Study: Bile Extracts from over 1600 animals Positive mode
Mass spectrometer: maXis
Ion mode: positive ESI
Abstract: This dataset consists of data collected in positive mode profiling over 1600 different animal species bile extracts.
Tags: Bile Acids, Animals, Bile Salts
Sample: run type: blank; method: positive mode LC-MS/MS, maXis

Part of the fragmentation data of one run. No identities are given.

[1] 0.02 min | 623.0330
269.937 [48]
289.944 [67]
291.939 [64]
331.952 [134]
351.962 [85]
353.955 [47]
393.969 [242]
413.978 [138]
415.974 [145]
455.989 [182]
457.984 [70]
475.992 [223]
477.986 [431]
478.983 [56]
540.005 [999]
541.008 [122]
558.017 [355]
623.031 [981]

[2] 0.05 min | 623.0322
287.945 [62]
289.944 [66]
290.928 [60]
291.941 [49]
331.953 [118]
351.960 [105]
393.970 [201]
413.977 [134]
415.974 [152]
455.987 [198]
457.981 [78]
475.992 [214]
477.988 [404]
478.993 [61]
540.006 [999]
541.007 [117]
558.016 [352]
623.033 [905]

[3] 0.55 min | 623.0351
274.934 [46]
287.949 [65]
289.946 [50]
329.959 [52]
331.954 [102]
351.959 [60]
353.956 [57]
393.971 [196]
413.976 [141]
415.970 [118]
455.985 [208]
457.985 [58]
475.996 [251]
477.988 [370]
540.006 [999]
541.006 [115]
558.017 [342]
623.032 [947]

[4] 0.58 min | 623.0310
287.946 [46]
289.947 [53]
329.958 [49]
331.954 [142]
351.958 [95]
393.970 [186]
395.965 [50]
413.978 [140]
415.976 [149]
455.988 [201]
457.984 [51]
475.992 [214]
477.987 [414]
478.988 [46]
540.006 [999]
541.011 [147]
558.019 [329]
623.033 [897]

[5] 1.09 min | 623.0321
289.943 [59]
291.937 [50]
331.955 [110]
333.947 [45]
351.963 [82]
353.952 [55]
373.962 [51]
393.971 [252]
413.977 [135]
415.974 [132]
455.989 [200]
457.984 [46]
475.991 [206]
477.989 [345]
540.005 [999]
541.004 [112]
558.018 [323]
623.033 [897]

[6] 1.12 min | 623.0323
287.944 [43]
289.942 [55]
331.953 [96]
351.959 [72]
353.959 [51]
373.962 [46]
393.969 [208]
413.976 [134]
415.970 [126]
455.989 [193]
457.982 [60]
475.994 [193]
477.988 [345]
478.989 [55]
540.005 [927]
541.006 [110]
558.016 [362]
623.033 [999]

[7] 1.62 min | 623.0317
287.948 [82]
289.947 [87]
290.927 [50]
331.954 [138]
351.960 [93]
353.952 [59]
393.969 [187]
413.978 [131]
415.974 [161]
455.984 [186]
457.980 [66]
475.994 [245]
477.987 [419]
478.988 [49]
540.006 [976]
541.007 [134]
558.016 [359]
623.032 [999]

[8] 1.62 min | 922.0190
522.660 [65]
602.021 [58]
634.930 [55]
644.008 [55]
922.012 [999]

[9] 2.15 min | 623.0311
125.992 [52]
287.947 [60]
289.943 [61]
331.952 [147]
351.963 [93]
353.957 [58]
393.968 [207]
413.976 [130]
415.972 [126]
455.987 [187]
457.987 [55]
475.993 [222]
477.989 [387]
478.994 [57]
540.005 [976]
541.006 [94]
558.016 [302]
623.032 [999]

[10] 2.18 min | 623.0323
287.948 [69]
289.944 [70]
290.930 [47]
331.950 [113]
351.960 [79]
353.948 [51]
393.969 [207]
413.974 [145]
415.973 [119]
455.988 [197]
457.986 [56]
475.994 [228]
477.989 [373]
540.007 [999]
541.009 [134]
558.012 [329]
559.022 [47]
623.032 [850]

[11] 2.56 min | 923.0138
301.073 [999]
301.140 [59]
302.078 [135]
721.178 [38]
789.979 [40]
923.010 [258]

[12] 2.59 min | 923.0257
198.943 [33]
226.019 [73]
226.047 [34]
301.005 [50]
301.073 [999]
302.069 [192]
303.065 [42]
304.075 [32]
644.021 [37]
790.009 [35]
923.020 [129]

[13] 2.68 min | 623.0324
269.937 [49]
287.949 [54]
289.943 [74]
329.952 [57]
331.955 [111]
333.949 [47]
351.958 [81]
393.969 [240]
413.979 [146]
415.971 [157]
455.986 [191]
475.993 [240]
477.990 [412]
478.986 [64]
540.004 [952]
541.010 [135]
558.017 [344]
623.034 [999]

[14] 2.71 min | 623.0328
269.933 [49]
289.944 [92]
291.940 [58]
331.952 [111]
351.956 [65]
353.953 [60]
373.964 [58]
393.970 [218]
413.974 [123]
415.973 [137]
455.991 [220]
457.978 [65]
475.991 [199]
477.987 [335]
540.005 [999]
541.004 [144]
558.014 [354]
623.030 [931]

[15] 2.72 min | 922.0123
146.077 [53]
301.011 [85]
301.069 [354]
456.845 [56]
678.003 [53]
922.016 [999]

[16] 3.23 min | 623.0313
204.979 [54]
274.933 [47]
289.943 [84]
290.926 [50]
331.952 [122]
333.954 [58]
351.959 [72]
393.969 [250]
413.975 [124]
415.971 [124]
455.984 [189]
457.984 [83]
475.992 [253]
477.990 [466]
540.005 [999]
541.009 [136]
558.016 [315]
623.031 [921]

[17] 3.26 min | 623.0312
287.945 [55]
289.944 [62]
290.929 [51]
331.951 [114]
351.957 [92]
393.971 [201]
395.964 [58]
413.978 [131]
415.973 [118]
455.985 [223]
457.986 [47]
475.992 [238]
477.989 [382]
478.985 [62]
540.005 [979]
541.012 [116]
558.016 [309]
623.032 [999]

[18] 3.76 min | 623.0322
289.943 [74]
290.930 [61]
331.955 [108]
351.962 [80]
353.956 [46]
393.968 [240]
395.968 [47]
413.975 [116]
415.971 [157]
455.986 [180]
475.994 [227]
477.991 [350]
478.981 [67]
540.005 [999]
541.004 [107]
558.017 [313]
559.022 [47]
623.031 [936]

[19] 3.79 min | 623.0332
204.977 [49]
269.934 [46]
287.943 [44]
289.940 [64]
331.953 [129]
351.958 [104]
393.969 [183]
395.969 [54]
413.974 [148]
415.971 [115]
455.987 [192]
457.979 [70]
475.993 [219]
477.989 [424]
540.005 [999]
541.009 [121]
558.014 [276]
623.031 [968]

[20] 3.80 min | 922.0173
302.130 [53]
640.845 [54]
644.018 [69]
922.014 [999]

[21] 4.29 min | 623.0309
269.937 [63]
289.944 [61]
331.953 [150]
333.951 [56]
351.960 [96]
353.953 [59]
373.964 [57]
393.970 [216]
413.975 [116]
415.969 [120]
455.986 [197]
457.978 [70]
475.992 [264]
477.987 [405]
540.004 [999]
541.007 [145]
558.013 [279]
623.032 [939]

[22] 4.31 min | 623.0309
289.943 [81]
290.927 [57]
291.937 [49]
331.954 [116]
351.959 [84]
393.971 [235]
395.964 [49]
413.973 [157]
415.973 [153]
455.988 [199]
457.980 [61]
475.993 [218]
477.989 [402]
478.985 [77]
540.005 [999]
541.009 [120]
558.017 [291]
623.033 [872]

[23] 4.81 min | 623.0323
269.937 [49]
289.940 [98]
291.940 [47]
331.952 [106]
351.958 [94]
353.954 [57]
393.972 [220]
413.978 [142]
415.974 [181]
455.984 [211]
457.982 [56]
475.992 [232]
477.989 [391]
478.967 [63]
540.005 [999]
541.007 [115]
558.016 [319]
623.034 [945]

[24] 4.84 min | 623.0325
289.945 [74]
331.951 [92]
351.957 [122]
353.958 [47]
373.964 [66]
393.969 [211]
413.976 [138]
415.975 [138]
455.986 [218]
457.980 [83]
475.993 [212]
477.990 [379]
478.982 [54]
494.004 [44]
540.008 [999]
541.005 [128]
558.016 [317]
623.029 [918]

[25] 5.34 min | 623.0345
269.935 [74]
289.938 [79]
290.931 [48]
291.942 [48]
331.954 [159]
351.960 [80]
393.967 [270]
413.980 [160]
415.971 [180]
455.986 [177]
457.985 [87]
475.995 [206]
477.989 [416]
478.996 [68]
540.005 [999]
541.004 [133]
558.019 [320]
623.031 [937]

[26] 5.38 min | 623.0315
287.944 [58]
331.954 [114]
351.960 [63]
353.947 [45]
393.969 [234]
411.980 [44]
413.978 [164]
415.970 [152]
455.990 [219]
457.981 [81]
475.998 [220]
477.989 [305]
478.988 [53]
540.006 [936]
541.009 [140]
558.017 [295]
559.022 [65]
623.032 [999]

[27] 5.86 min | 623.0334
289.946 [83]
291.939 [59]
331.952 [167]
351.959 [109]
353.961 [46]
373.970 [43]
393.970 [241]
395.963 [50]
413.978 [123]
415.965 [104]
455.987 [207]
457.988 [70]
475.989 [196]
477.987 [440]
540.007 [999]
541.012 [124]
558.019 [280]
623.033 [963]

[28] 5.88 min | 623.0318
125.994 [57]
269.938 [54]
289.938 [91]
290.928 [65]
331.950 [123]
351.958 [103]
393.968 [220]
413.976 [152]
415.971 [161]
455.984 [166]
457.985 [59]
475.992 [222]
477.988 [392]
478.982 [90]
540.007 [903]
541.011 [115]
558.015 [309]
623.033 [999]

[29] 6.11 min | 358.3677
99.027 [44]
101.035 [48]
106.091 [47]
167.060 [48]
184.071 [107]
340.347 [186]
341.361 [54]
358.363 [999]

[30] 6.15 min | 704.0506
125.003 [65]
184.075 [999]
185.081 [115]
210.998 [49]
644.034 [243]
644.999 [57]

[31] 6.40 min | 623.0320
247.935 [58]
289.947 [79]
329.961 [55]
331.953 [125]
333.948 [54]
351.957 [93]
353.959 [53]
393.968 [194]
413.978 [127]
415.971 [162]
455.987 [167]
457.988 [76]
475.996 [195]
477.991 [412]
540.006 [999]
541.005 [99]
558.021 [336]
623.033 [926]

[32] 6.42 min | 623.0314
125.994 [64]
269.941 [65]
287.950 [74]
289.944 [105]
331.954 [137]
353.954 [81]
393.968 [250]
413.974 [180]
415.971 [185]
455.983 [194]
457.986 [101]
475.991 [332]
477.987 [438]
540.006 [999]
541.012 [139]
558.016 [339]
559.026 [81]
623.033 [867]

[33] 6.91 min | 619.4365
125.996 [62]
289.945 [91]
331.933 [108]
333.954 [114]
351.959 [91]
353.951 [61]
393.968 [171]
413.970 [138]
415.971 [151]
455.990 [206]
475.990 [235]
477.985 [276]
496.001 [53]
539.922 [93]
540.004 [999]
541.010 [117]
558.014 [290]
619.434 [85]

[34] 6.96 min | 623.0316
289.932 [53]
329.954 [47]
331.954 [109]
336.942 [47]
351.960 [104]
353.956 [54]
393.972 [216]
413.980 [99]
415.962 [107]
416.956 [55]
455.988 [183]
475.996 [223]
477.990 [370]
540.006 [999]
541.011 [82]
558.016 [224]
559.021 [47]
623.029 [842]

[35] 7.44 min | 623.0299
125.993 [93]
204.973 [76]
287.948 [82]
289.944 [119]
331.955 [146]
351.951 [76]
353.951 [74]
393.965 [326]
413.973 [161]
415.972 [128]
455.988 [232]
457.988 [110]
475.994 [297]
477.985 [325]
540.007 [999]
541.001 [136]
558.016 [382]
623.036 [942]

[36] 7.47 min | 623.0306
287.942 [64]
289.943 [170]
290.926 [68]
331.953 [126]
351.959 [133]
353.957 [65]
393.968 [191]
395.968 [86]
413.974 [159]
415.972 [118]
455.986 [200]
457.977 [81]
475.995 [180]
477.986 [528]
540.005 [999]
541.008 [118]
558.007 [406]
623.034 [816]

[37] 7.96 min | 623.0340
289.941 [110]
309.952 [89]
331.951 [138]
351.962 [155]
373.952 [78]
391.969 [78]
393.972 [263]
413.982 [197]
415.973 [211]
455.990 [228]
475.994 [225]
477.992 [457]
539.918 [83]
540.008 [999]
541.018 [127]
558.022 [314]
559.021 [85]
623.033 [897]

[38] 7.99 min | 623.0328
269.937 [63]
274.935 [90]
289.947 [63]
290.925 [90]
331.952 [106]
351.961 [88]
393.972 [240]
413.979 [155]
415.978 [130]
455.979 [213]
457.993 [88]
475.992 [177]
477.987 [324]
478.979 [61]
540.005 [999]
541.012 [131]
558.017 [324]
623.031 [873]

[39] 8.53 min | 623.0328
245.939 [100]
289.942 [88]
291.946 [87]
331.952 [89]
351.957 [190]
393.971 [197]
413.970 [133]
415.970 [223]
455.983 [247]
475.935 [74]
475.989 [142]
477.938 [121]
477.990 [484]
478.991 [98]
540.006 [999]
541.011 [140]
558.015 [274]
623.033 [815]

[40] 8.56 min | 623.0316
216.922 [112]
226.945 [65]
287.945 [112]
288.927 [82]
289.936 [98]
329.961 [81]
331.950 [117]
353.955 [96]
393.966 [186]
413.976 [198]
415.976 [213]
455.984 [213]
475.993 [202]
477.990 [366]
540.009 [999]
541.004 [115]
558.015 [378]
623.036 [761]

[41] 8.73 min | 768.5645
146.982 [105]
158.958 [46]
184.076 [999]
184.882 [55]
185.071 [56]
200.950 [91]
216.926 [92]
226.952 [465]
292.901 [58]
362.863 [117]
362.927 [102]
430.839 [47]
561.522 [50]
584.536 [91]
585.536 [69]
707.504 [114]
708.510 [116]
766.580 [79]

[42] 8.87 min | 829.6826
146.987 [34]
164.990 [27]
170.042 [30]
184.075 [999]
185.060 [27]
185.084 [29]
200.955 [59]
216.927 [137]
226.952 [230]
294.912 [27]
294.938 [36]
320.842 [30]
336.945 [26]
352.895 [75]
490.783 [27]
490.927 [47]
649.509 [35]
776.708 [26]

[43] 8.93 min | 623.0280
216.925 [291]
226.945 [141]
329.957 [118]
331.947 [147]
349.952 [105]
351.934 [127]
391.975 [128]
393.965 [306]
413.976 [214]
455.991 [196]
475.989 [124]
477.995 [302]
478.995 [140]
540.003 [999]
540.978 [109]
541.010 [155]
558.015 [252]
623.023 [936]

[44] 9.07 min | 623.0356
158.969 [165]
206.972 [106]
216.924 [310]
226.952 [272]
269.943 [120]
289.939 [112]
349.959 [121]
351.964 [144]
393.960 [205]
413.981 [238]
455.991 [200]
476.002 [220]
477.992 [366]
478.978 [107]
539.948 [184]
540.008 [882]
558.021 [268]
623.039 [999]

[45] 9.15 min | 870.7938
146.988 [85]
158.969 [180]
200.955 [255]
206.887 [62]
216.917 [95]
226.948 [999]
256.962 [65]
260.942 [108]
270.975 [91]
294.943 [178]
326.808 [59]
336.914 [66]
362.925 [136]
394.869 [72]
394.905 [75]
404.906 [69]
430.792 [62]
430.926 [60]

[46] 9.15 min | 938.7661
158.963 [137]
162.049 [96]
200.953 [321]
216.914 [75]
226.954 [999]
270.978 [145]
294.932 [93]
326.906 [64]
336.934 [85]
362.929 [166]
378.920 [92]
394.894 [111]
404.895 [67]
430.917 [211]
462.876 [65]
463.872 [68]
530.864 [98]
556.865 [70]

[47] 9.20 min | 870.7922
135.007 [128]
158.971 [157]
164.917 [52]
200.953 [187]
226.952 [999]
270.973 [68]
326.904 [55]
336.932 [142]
343.754 [53]
362.908 [106]
372.917 [50]
392.890 [65]
394.893 [67]
456.836 [56]
462.865 [71]

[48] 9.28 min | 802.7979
135.003 [82]
158.968 [355]
199.989 [61]
200.951 [261]
216.927 [80]
226.910 [78]
226.951 [999]
230.985 [61]
256.963 [73]
270.973 [56]
294.943 [104]
328.921 [64]
336.903 [64]
362.937 [88]
380.959 [55]
394.843 [60]
420.896 [68]
430.903 [63]

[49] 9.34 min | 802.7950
135.006 [95]
158.961 [134]
174.964 [58]
176.027 [46]
192.916 [55]
200.952 [199]
208.897 [49]
218.924 [57]
226.905 [108]
226.949 [999]
244.968 [53]
270.980 [82]
294.940 [195]
310.939 [65]
352.906 [47]
362.923 [75]
404.896 [54]
569.382 [61]

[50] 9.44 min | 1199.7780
219.177 [23]
569.385 [14]
676.352 [14]
808.607 [13]
1197.777 [44]
1199.781 [999]

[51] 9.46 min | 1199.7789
362.933 [22]
430.914 [21]
448.828 [16]
488.887 [17]
516.915 [15]
619.326 [16]
692.648 [14]
1197.763 [51]
1199.780 [999]

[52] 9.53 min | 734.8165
135.001 [96]
158.969 [342]
176.069 [44]
200.012 [44]
200.952 [228]
226.903 [55]
226.950 [999]
240.849 [57]
243.942 [59]
258.914 [66]
260.950 [70]
270.973 [97]
294.921 [47]
294.938 [65]
347.201 [60]
362.924 [90]
436.964 [50]
673.471 [60]

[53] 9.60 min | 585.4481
107.956 [62]
120.970 [81]
135.004 [141]
158.968 [141]
184.890 [95]
200.943 [83]
216.922 [167]
226.950 [257]
243.916 [58]
243.944 [79]
244.978 [90]
250.134 [73]
282.947 [55]
315.106 [63]
378.817 [60]
530.357 [59]
585.452 [999]

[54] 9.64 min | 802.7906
135.007 [110]
158.941 [52]
158.965 [273]
163.146 [44]
200.952 [186]
208.131 [51]
216.926 [70]
226.953 [999]
227.955 [50]
243.940 [64]
270.981 [158]
294.945 [81]
312.912 [48]
362.922 [171]
392.879 [74]
395.871 [57]
430.919 [84]
431.756 [45]

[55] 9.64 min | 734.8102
135.006 [93]
158.966 [295]
184.078 [57]
200.953 [180]
216.923 [106]
226.953 [999]
227.949 [99]
254.931 [46]
260.931 [61]
300.894 [47]
324.898 [53]
326.899 [79]
362.922 [122]
392.883 [50]
430.932 [46]
497.263 [51]
498.272 [50]
498.871 [48]

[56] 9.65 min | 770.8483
158.965 [236]
175.955 [26]
184.075 [85]
200.943 [45]
216.927 [51]
226.949 [999]
227.945 [20]
270.974 [35]
294.939 [93]
295.941 [29]
336.931 [43]
362.921 [102]
366.891 [24]
430.865 [27]
430.910 [82]

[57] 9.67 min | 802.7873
156.996 [46]
158.963 [439]
200.940 [123]
200.957 [217]
226.888 [55]
226.952 [999]
228.953 [46]
260.946 [51]
270.973 [144]
280.999 [42]
294.942 [121]
326.891 [117]
362.921 [91]
394.880 [84]
396.885 [65]
420.897 [51]
422.884 [42]
430.903 [57]

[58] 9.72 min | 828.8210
158.965 [188]
161.030 [80]
184.080 [100]
200.957 [232]
216.923 [562]
218.922 [183]
226.951 [999]
227.940 [138]
270.987 [118]
294.943 [121]
352.869 [181]
352.902 [328]
354.853 [83]
354.904 [84]
362.931 [193]
420.873 [211]
422.886 [100]
430.926 [148]

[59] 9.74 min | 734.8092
107.972 [42]
135.001 [94]
158.967 [298]
159.963 [46]
184.065 [60]
190.920 [97]
200.952 [223]
226.952 [999]
243.946 [60]
268.970 [63]
269.998 [54]
270.978 [64]
271.945 [49]
294.945 [58]
337.038 [43]
362.931 [119]
392.885 [62]
430.916 [77]

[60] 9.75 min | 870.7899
135.014 [48]
158.969 [175]
181.085 [41]
200.953 [158]
216.927 [89]
226.955 [999]
270.980 [145]
294.936 [58]
326.877 [53]
336.922 [55]
362.925 [133]
392.859 [41]
394.863 [58]
396.885 [47]
406.959 [54]
430.913 [95]
462.890 [43]
488.863 [62]

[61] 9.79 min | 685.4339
685.434 [999]

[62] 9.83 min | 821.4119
158.098 [34]
158.197 [33]
162.058 [27]
200.951 [49]
216.920 [75]
226.953 [158]
243.937 [26]
270.987 [42]
294.941 [26]
310.995 [27]
362.924 [32]
420.889 [29]
685.197 [26]
685.288 [58]
685.438 [999]
686.437 [488]
687.433 [133]
688.437 [31]

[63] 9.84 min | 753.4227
134.999 [52]
158.967 [155]
200.958 [47]
206.891 [48]
216.926 [283]
218.887 [48]
218.917 [99]
226.952 [401]
284.868 [40]
495.227 [55]
495.272 [46]
607.412 [55]
685.296 [78]
685.437 [999]
686.287 [56]
686.438 [687]
687.430 [83]
726.463 [50]

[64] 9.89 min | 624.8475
135.006 [54]
158.966 [129]
200.958 [88]
216.926 [349]
218.907 [56]
226.952 [573]
291.939 [54]
310.997 [39]
331.948 [57]
393.965 [49]
477.949 [45]
477.998 [91]
539.983 [47]
540.018 [65]
558.004 [52]
622.025 [999]
622.985 [54]
623.030 [155]

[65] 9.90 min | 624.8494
158.968 [313]
200.954 [85]
216.896 [109]
216.924 [303]
218.920 [75]
226.953 [577]
247.936 [46]
309.954 [47]
333.945 [46]
415.983 [51]
455.998 [49]
477.984 [84]
539.997 [163]
558.009 [49]
559.523 [60]
621.963 [192]
622.026 [999]
623.034 [229]

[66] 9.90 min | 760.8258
101.071 [67]
158.965 [401]
184.074 [85]
200.949 [111]
216.920 [523]
218.921 [184]
226.913 [94]
226.954 [999]
258.066 [103]
270.969 [73]
284.908 [86]
294.939 [100]
352.888 [145]
354.902 [94]
362.912 [95]
420.854 [63]
422.891 [66]
488.842 [70]

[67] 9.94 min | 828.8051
135.004 [66]
158.968 [330]
184.064 [90]
200.955 [190]
216.894 [85]
216.923 [593]
218.910 [111]
226.951 [999]
284.914 [105]
294.930 [122]
336.868 [64]
352.899 [181]
354.884 [77]
362.929 [154]
382.858 [66]
420.789 [65]
420.877 [155]
430.909 [112]

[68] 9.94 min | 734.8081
148.938 [41]
158.963 [296]
184.072 [49]
190.922 [72]
200.949 [186]
216.908 [49]
216.929 [53]
226.953 [999]
227.956 [50]
270.979 [133]
294.937 [57]
340.962 [53]
362.926 [84]
369.223 [43]
392.973 [44]
394.893 [65]
404.918 [56]
442.897 [46]

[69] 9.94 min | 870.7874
158.964 [166]
200.951 [54]
216.926 [54]
226.893 [70]
226.917 [129]
226.951 [999]
227.948 [73]
243.946 [54]
270.978 [123]
294.934 [65]
326.898 [100]
336.937 [99]
362.927 [230]
394.870 [45]
395.784 [46]
430.918 [159]
464.917 [46]
702.862 [54]

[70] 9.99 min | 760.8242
101.076 [40]
101.098 [44]
135.012 [42]
158.966 [248]
184.076 [115]
200.956 [199]
216.924 [371]
218.918 [126]
226.953 [999]
227.953 [57]
270.979 [56]
294.941 [76]
352.882 [110]
352.905 [129]
354.884 [64]
412.853 [42]
420.885 [101]
422.887 [39]

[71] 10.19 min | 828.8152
158.971 [262]
200.941 [55]
216.925 [448]
218.927 [87]
226.860 [73]
226.952 [999]
227.950 [58]
286.954 [60]
294.942 [62]
336.922 [49]
352.900 [208]
354.893 [84]
362.927 [76]
420.886 [206]
422.875 [116]
430.897 [63]
556.874 [53]
561.020 [50]

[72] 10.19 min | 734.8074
135.006 [88]
140.976 [30]
158.896 [33]
158.965 [470]
184.071 [64]
190.923 [40]
200.951 [158]
216.903 [31]
218.933 [37]
226.954 [999]
227.969 [49]
270.973 [79]
324.903 [47]
336.995 [33]
362.921 [72]
392.885 [33]
400.968 [30]
692.467 [31]

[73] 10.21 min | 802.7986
135.003 [67]
158.905 [42]
158.968 [299]
200.959 [176]
216.922 [51]
226.954 [999]
228.968 [40]
243.943 [68]
270.940 [45]
270.985 [124]
294.940 [118]
323.999 [35]
324.875 [78]
362.925 [170]
390.961 [37]
394.893 [35]
430.899 [78]
566.819 [39]

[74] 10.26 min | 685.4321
158.968 [69]
168.023 [46]
176.065 [46]
176.983 [44]
200.951 [48]
216.919 [190]
218.915 [72]
221.085 [47]
225.046 [50]
226.932 [112]
226.954 [255]
270.979 [61]
287.069 [46]
299.069 [46]
348.984 [57]
429.095 [56]
683.577 [61]
685.432 [999]
